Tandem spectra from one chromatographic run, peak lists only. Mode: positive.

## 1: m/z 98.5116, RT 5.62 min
m/z: 78.027,87.004,87.110,88.020,96.004
Abundance: 246,739,536,869,999

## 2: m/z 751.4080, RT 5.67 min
m/z: 264.892,289.089,301.993,347.109,427.937,428.077,442.883,451.142,499.131,521.971,525.323,531.227,532.878,545.085,589.302,589.349,590.354,591.364,641.320,654.975,730.470,740.357,751.407
Abundance: 181,145,145,147,70,44,88,77,88,15,34,111,95,134,108,312,80,31,134,31,54,52,999

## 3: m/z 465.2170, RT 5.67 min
m/z: 83.023,132.026,175.002,193.033,213.048,242.059,259.946,261.027,263.055,281.224,293.173,304.170,305.051,312.112,323.095,360.171,361.258,365.043,373.147,379.046,384.180,391.171,395.274,427.859,434.696,442.159,445.061,465.213
Abundance: 341,408,347,372,311,463,256,396,299,213,323,335,323,286,335,445,219,335,280,268,231,244,317,341,402,396,256,999

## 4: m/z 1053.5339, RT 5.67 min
m/z: 129.057,130.060,145.049,163.059,271.996,272.058,289.089,325.114,325.156,326.132,327.120,352.997,365.206,443.272,488.161,567.364,569.240,629.614,649.246,730.416,763.733,790.047,811.292,913.450,919.266,971.454,1016.345,1017.467
Abundance: 359,466,550,567,337,292,247,999,303,241,348,320,298,303,298,247,253,303,236,247,247,236,342,281,241,241,264,309

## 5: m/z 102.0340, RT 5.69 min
m/z: 79.019,88.022,88.107,89.076,97.029,102.037
Abundance: 415,999,75,91,375,215

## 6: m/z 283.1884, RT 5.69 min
m/z: 93.068,113.135,160.990,163.136,187.181,204.051,222.049,225.016,225.227,241.033,279.154,283.191
Abundance: 275,393,368,375,256,368,175,225,225,287,375,999

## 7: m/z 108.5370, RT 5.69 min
m/z: 89.506,90.943,97.517,98.511
Abundance: 312,235,276,999

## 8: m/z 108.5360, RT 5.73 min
m/z: 87.009,97.508,98.512,99.112
Abundance: 329,240,999,53

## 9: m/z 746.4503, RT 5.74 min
m/z: 85.025,97.031,127.036,145.048,146.046,163.059,170.994,188.961,192.853,276.156,325.106,347.095,384.190,405.305,406.329,408.686,411.016,451.163,458.191,465.724,466.234,485.195,487.166,557.308,570.574,634.922,665.918,667.355
Abundance: 256,200,248,743,252,999,174,300,221,287,525,221,213,426,291,178,239,269,165,330,308,248,274,169,195,230,191,200

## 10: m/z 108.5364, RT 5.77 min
m/z: 87.004,90.009,98.019,99.017
Abundance: 721,237,999,773

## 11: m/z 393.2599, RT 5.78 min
m/z: 205.135,217.033,220.090,252.996,264.964,269.089,270.055,288.957,291.165,309.159,341.018,370.051,387.171,393.258
Abundance: 213,354,309,157,275,79,196,107,236,236,196,314,168,999

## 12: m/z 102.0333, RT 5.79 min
m/z: 79.016,84.958,88.023,88.036,91.071,97.028
Abundance: 480,416,591,416,72,999

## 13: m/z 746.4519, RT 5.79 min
m/z: 85.029,129.025,145.047,163.061,210.076,212.002,235.001,289.089,325.113,326.116,347.947,358.152,363.010,393.171,405.315,406.311,406.351,438.801,547.101,560.759,569.094,570.726,581.280,589.352,600.298,602.238,705.034,726.799
Abundance: 442,279,999,380,469,285,306,258,673,353,285,306,394,258,306,387,367,313,313,428,292,299,238,387,265,537,333,272

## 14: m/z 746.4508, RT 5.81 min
m/z: 127.039,128.040,145.050,163.060,164.067,243.118,313.174,325.112,405.335,406.332,412.820,421.011,427.308,435.185,448.103,465.720,487.176,508.040,529.126,559.197,567.354,627.272,633.771,635.353,641.804,678.293,682.052,701.218
Abundance: 209,340,999,686,335,225,230,428,241,335,258,302,274,220,274,241,335,247,263,214,203,335,252,230,263,203,302,203

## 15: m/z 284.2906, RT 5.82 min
m/z: 85.103,135.116,140.047,178.162,203.875,207.053,214.962,233.079,254.922,264.155,265.184,265.252
Abundance: 504,428,999,319,218,386,210,428,487,529,277,537

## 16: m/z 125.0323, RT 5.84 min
m/z: 93.026,125.033
Abundance: 999,673

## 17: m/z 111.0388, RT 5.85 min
m/z: 79.020,87.005,88.022,93.915,96.012,97.027,99.012,100.032
Abundance: 621,999,364,100,507,464,814,464

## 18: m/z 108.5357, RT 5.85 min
m/z: 89.302,96.010,98.456,98.510,99.251,100.261,104.032
Abundance: 355,322,205,999,100,205,378

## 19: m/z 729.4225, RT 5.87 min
m/z: 81.037,85.027,91.041,97.027,109.028,115.997,127.037,128.040,145.049,146.051,163.061,164.065,247.074,267.113,271.088,280.158,284.041,289.091,324.880,325.114,326.116,367.127,391.914,405.319,432.650,444.256,464.686,537.928
Abundance: 66,293,74,132,89,90,265,130,999,76,865,77,76,70,70,66,74,136,77,825,295,91,65,288,73,69,69,94

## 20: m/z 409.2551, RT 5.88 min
m/z: 97.029,131.984,168.069,218.059,225.120,226.955,245.193,249.122,269.148,272.117,272.941,274.065,288.116,305.850,309.064,321.171,322.173,350.883,358.859,367.017,379.050,382.168,384.230,387.202,387.260,391.241,407.233,407.726
Abundance: 530,400,704,217,408,287,391,148,504,382,321,487,565,330,235,999,313,434,235,374,391,287,321,400,313,356,295,530

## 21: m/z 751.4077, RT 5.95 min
m/z: 146.058,159.104,163.055,165.065,229.921,238.003,277.092,307.104,318.041,325.110,345.955,347.092,360.994,384.189,437.212,438.194,454.751,458.004,465.295,480.464,493.807,509.150,530.637,535.368,589.344,711.945,748.417,751.406
Abundance: 57,45,51,69,74,48,45,40,57,48,84,59,49,99,58,62,55,59,40,57,45,62,71,57,124,56,44,999

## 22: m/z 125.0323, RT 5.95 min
m/z: 84.963,88.954,105.951,125.033
Abundance: 999,714,785,999

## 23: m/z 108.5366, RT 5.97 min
m/z: 87.004,96.078,97.025,98.013,98.028,105.053
Abundance: 999,190,974,303,303,278

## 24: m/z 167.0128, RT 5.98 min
m/z: 84.959,89.059,121.077,136.957,143.996,149.940,151.005,152.850,162.006
Abundance: 414,439,406,138,999,569,455,503,512

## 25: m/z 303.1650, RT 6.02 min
m/z: 144.909,163.076,170.033,178.005,191.946,198.986,236.004,238.043,238.942,261.021,279.031,285.044,303.166
Abundance: 517,135,545,439,113,333,220,453,305,453,340,213,999

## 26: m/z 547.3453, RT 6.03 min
m/z: 154.999,229.921,257.867,261.136,271.793,312.938,312.998,318.243,320.930,323.227,328.794,363.203,381.077,399.026,418.218,436.941,440.259,447.055,453.950,502.490,509.479,519.172,526.999,538.502,541.138,544.344,545.342,547.343
Abundance: 161,63,130,189,210,210,168,137,158,144,172,231,186,95,140,144,193,189,105,105,193,238,231,252,81,165,270,999

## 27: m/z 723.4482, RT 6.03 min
m/z: 170.038,201.002,234.982,263.103,312.165,347.098,353.042,353.386,401.010,409.233,444.243,467.205,468.230,481.772,536.113,541.383,563.601,575.323,586.357,587.342,589.354,605.320,607.249,614.304,626.813,687.352,721.087,723.448
Abundance: 134,82,66,90,67,99,83,78,67,93,86,125,125,85,66,77,75,93,75,109,187,78,80,75,94,80,99,999

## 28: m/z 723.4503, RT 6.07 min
m/z: 131.070,219.018,256.971,275.038,287.156,327.088,344.087,346.951,372.146,410.968,434.244,443.264,444.251,467.120,467.205,467.292,499.229,511.182,520.133,589.360,591.346,595.297,611.327,621.683,660.262,675.309,721.432,723.447
Abundance: 60,115,86,142,101,75,86,77,70,65,72,93,93,132,69,89,77,70,74,65,62,123,70,62,106,74,65,999

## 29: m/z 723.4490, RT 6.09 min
m/z: 221.047,223.076,244.997,272.991,277.910,313.942,345.212,347.907,349.180,387.144,399.282,409.181,443.264,452.249,468.216,469.219,520.211,583.583,606.143,623.240,664.063,675.273,689.376,707.406,707.639,717.430,720.393,723.449
Abundance: 106,80,97,85,66,81,66,71,71,89,122,76,67,80,80,71,113,92,113,71,73,66,76,74,97,90,96,999

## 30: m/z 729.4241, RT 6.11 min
m/z: 85.027,97.030,128.045,145.050,145.079,163.062,164.062,174.190,221.144,290.131,307.100,325.111,327.124,405.320,406.340,416.176,425.109,444.242,444.713,444.776,456.155,469.201,480.325,561.805,586.343,591.355,605.318,686.295
Abundance: 343,198,168,999,192,982,188,172,168,182,168,622,165,246,158,172,172,215,158,262,168,165,185,202,175,195,185,175

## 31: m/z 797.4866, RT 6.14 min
m/z: 158.959,198.008,223.067,223.973,229.105,235.181,278.836,298.975,312.000,316.982,354.149,399.726,445.338,491.222,497.317,525.160,558.211,589.371,638.178,641.291,681.383,701.223,703.325,731.277,736.808,751.941,766.638,797.486
Abundance: 89,120,97,101,81,93,75,108,79,79,95,137,105,91,85,79,77,85,105,77,114,91,81,83,99,81,99,999

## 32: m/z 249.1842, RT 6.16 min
m/z: 115.112,153.062,232.924,249.185
Abundance: 398,344,243,999

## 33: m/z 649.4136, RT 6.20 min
m/z: 145.053,263.113,272.065,324.186,338.285,363.962,370.200,383.168,393.174,394.171,410.320,445.208,457.940,465.072,470.309,473.989,494.182,524.222,567.236,567.823,577.213,581.012,589.367,590.381,611.165,629.434,647.282,649.413
Abundance: 48,44,44,41,38,37,48,46,92,52,61,53,36,47,50,39,44,37,50,42,42,41,80,70,38,38,79,999

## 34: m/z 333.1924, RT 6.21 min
m/z: 85.103,89.879,111.072,149.060,159.049,164.027,168.053,171.033,177.059,190.020,205.041,206.044,213.841,214.081,223.045,227.078,240.032,279.075,282.940,293.173,303.152,304.975,311.153,331.205,331.258,333.195
Abundance: 177,156,19,190,180,168,352,137,277,268,109,134,146,286,134,190,118,240,193,131,196,171,280,125,152,999

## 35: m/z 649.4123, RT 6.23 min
m/z: 207.067,214.080,272.876,290.104,323.932,326.122,333.189,335.217,344.182,369.061,375.197,383.872,392.150,393.168,395.018,428.303,435.807,443.277,458.221,474.223,481.271,550.384,592.946,613.206,620.870,647.295,647.376,649.413
Abundance: 35,47,32,34,31,27,28,65,41,34,28,39,44,60,30,36,32,43,27,38,27,36,43,30,29,45,31,999

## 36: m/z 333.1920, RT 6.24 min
m/z: 85.015,109.105,120.094,149.060,159.054,168.055,168.866,171.029,177.057,202.077,205.032,205.071,214.079,222.230,245.259,247.132,248.128,249.976,251.118,275.159,279.078,285.044,285.128,288.184,293.139,306.108,317.211,333.194
Abundance: 177,180,215,126,212,382,73,155,152,114,183,171,360,145,79,161,139,161,145,111,126,168,202,158,149,142,487,999

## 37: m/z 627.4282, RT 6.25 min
m/z: 95.083,127.156,131.067,133.090,139.155,143.068,145.051,149.086,169.081,243.090,289.092,313.273,369.191,373.232,387.306,388.319,394.982,398.209,399.193,410.207,448.987,461.350,568.287,569.772,589.347,591.415,609.427,627.429
Abundance: 359,331,380,520,394,366,443,415,352,457,331,626,408,331,697,626,457,359,352,331,345,999,506,415,739,394,612,908

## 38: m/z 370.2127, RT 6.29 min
m/z: 101.059,131.009,140.069,168.061,186.029,186.977,187.143,205.074,216.112,218.968,252.093,259.177,267.052,276.867,279.088,289.060,294.980,303.166,304.885,335.086,336.102,340.842,346.003,356.442,370.212
Abundance: 151,246,193,64,280,193,114,193,182,170,246,231,174,136,201,310,272,170,83,129,204,163,34,83,999

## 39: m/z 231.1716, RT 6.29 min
m/z: 83.085,101.057,129.056,147.071,171.102,189.111,231.174
Abundance: 77,79,145,63,246,76,999

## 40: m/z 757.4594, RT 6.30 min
m/z: 85.028,97.025,109.033,127.035,129.057,145.050,145.079,163.059,217.107,289.094,313.271,325.116,327.128,328.384,333.694,345.944,355.055,397.321,433.351,434.385,437.353,493.211,497.308,581.141,586.343,596.413,622.288,754.254
Abundance: 111,105,119,193,100,999,107,747,109,131,125,453,100,103,158,121,105,105,215,133,113,98,105,98,113,142,107,150

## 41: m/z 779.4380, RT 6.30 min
m/z: 163.061,234.989,255.011,291.033,334.177,384.270,391.793,427.155,434.212,443.272,483.183,497.294,505.186,508.273,530.261,549.262,591.365,621.386,665.370,723.448,724.429,725.022,725.563,727.272,739.409,740.420,777.435,779.448
Abundance: 84,106,90,83,92,77,84,86,97,124,81,83,110,84,84,95,106,113,108,79,79,101,149,108,155,138,156,999

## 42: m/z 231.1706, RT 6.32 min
m/z: 99.041,101.057,106.035,111.046,124.999,151.042,171.100,175.099,188.033,189.117,231.171
Abundance: 407,231,611,435,240,296,999,379,278,657,712

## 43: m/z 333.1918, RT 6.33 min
m/z: 95.085,117.025,127.037,131.036,145.051,146.051,149.062,158.999,168.057,170.046,189.038,199.974,205.035,205.077,209.046,211.036,214.078,219.047,228.146,279.025,279.077,280.085,281.037,287.159,293.221,296.180,331.211,333.193
Abundance: 103,105,88,117,151,76,90,108,155,132,74,87,99,110,142,148,296,72,90,72,90,76,94,108,108,92,88,999

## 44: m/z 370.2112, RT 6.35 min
m/z: 107.968,111.118,145.046,147.081,147.172,166.991,168.048,195.001,205.072,214.085,233.088,242.085,253.116,255.151,257.050,268.262,286.166,287.071,303.089,313.361,315.691,325.321,345.205,352.172,361.213,368.187,368.695,370.212
Abundance: 282,353,145,148,173,226,155,268,328,205,180,180,297,169,219,145,233,131,124,71,166,187,187,219,198,148,258,999

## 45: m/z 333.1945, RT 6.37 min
m/z: 120.969,132.044,149.063,159.047,168.055,169.987,187.023,193.038,205.066,214.076,219.053,223.013,240.158,259.879,271.980,279.068,279.167,280.087,281.074,287.161,288.785,295.011,295.159,301.044,331.182,331.214,333.194
Abundance: 137,190,369,204,658,77,190,123,179,359,193,102,211,204,148,165,253,172,200,232,81,190,109,102,155,172,999

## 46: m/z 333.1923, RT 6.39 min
m/z: 95.085,115.110,149.013,149.059,159.052,162.883,168.056,179.973,190.065,191.016,191.041,191.173,205.032,205.074,214.077,215.084,261.079,277.999,279.076,281.000,281.077,303.668,316.193,324.182,331.156,331.192,331.218,333.192
Abundance: 80,70,59,78,107,76,224,127,97,109,129,66,90,339,198,109,75,63,78,97,68,68,80,170,88,90,68,999

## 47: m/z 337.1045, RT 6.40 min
m/z: 85.097,132.987,135.118,181.106,236.001,251.925,281.027,282.044,290.697,294.168,319.290,329.220,332.786,335.171,337.109
Abundance: 408,503,408,320,416,328,328,248,272,360,136,408,120,440,999

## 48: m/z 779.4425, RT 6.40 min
m/z: 145.048,149.081,205.035,226.010,282.927,301.054,333.693,342.230,364.986,399.283,407.112,409.149,427.156,428.155,525.251,545.326,575.384,592.356,617.378,617.418,682.207,693.977,698.220,707.342,711.918,760.517,771.477,777.458
Abundance: 685,500,697,511,697,500,859,511,488,918,616,999,662,476,743,685,929,523,488,685,534,592,523,500,546,639,639,662

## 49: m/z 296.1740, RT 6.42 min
m/z: 90.947,110.976,112.993,113.057,123.117,131.007,131.038,139.033,140.040,151.113,168.053,177.060,178.058,180.069,187.020,189.043,205.036,206.038,223.049,224.143,250.152,254.215,261.072,261.220,272.997,277.216,279.078,296.173
Abundance: 46,56,67,87,47,101,86,99,127,77,69,999,64,74,65,57,61,61,134,67,64,56,52,71,81,75,75,836

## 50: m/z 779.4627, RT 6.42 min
m/z: 228.026,245.066,321.108,347.092,381.030,387.311,399.277,400.272,427.156,455.336,498.216,509.148,524.237,573.850,590.359,617.381,650.412,650.916,665.354,665.394,666.400,687.342,712.342,742.202,768.983,777.430,779.451,779.466
Abundance: 100,106,85,90,83,90,147,85,126,85,126,96,115,92,83,177,87,102,94,83,102,113,98,111,102,117,999,982

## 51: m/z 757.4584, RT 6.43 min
m/z: 85.027,127.039,129.059,131.073,140.040,145.052,163.059,168.066,177.058,223.044,241.074,253.145,296.177,297.171,313.261,325.113,326.987,327.109,353.121,387.317,400.282,433.354,446.442,567.866,669.694,686.101,723.343,741.509
Abundance: 335,483,215,188,278,339,999,238,359,178,225,218,503,225,181,657,215,168,298,158,201,466,171,174,181,194,359,201

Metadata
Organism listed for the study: Homo sapiens
Acquired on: maXis
Study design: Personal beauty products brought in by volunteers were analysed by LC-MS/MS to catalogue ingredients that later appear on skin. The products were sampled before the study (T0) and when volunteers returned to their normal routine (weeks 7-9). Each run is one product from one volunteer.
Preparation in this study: Products extracted in 50:50 ethanol/water, dried, resuspended with internal standards (fluconazole, amitriptyline); UPLC C18 column, maXis Q-TOF, positive ESI, data-dependent MS/MS, m/z 80-2000.
Method: UPLC-Q-TOF maXis positive mode
Material: personal beauty product
Project: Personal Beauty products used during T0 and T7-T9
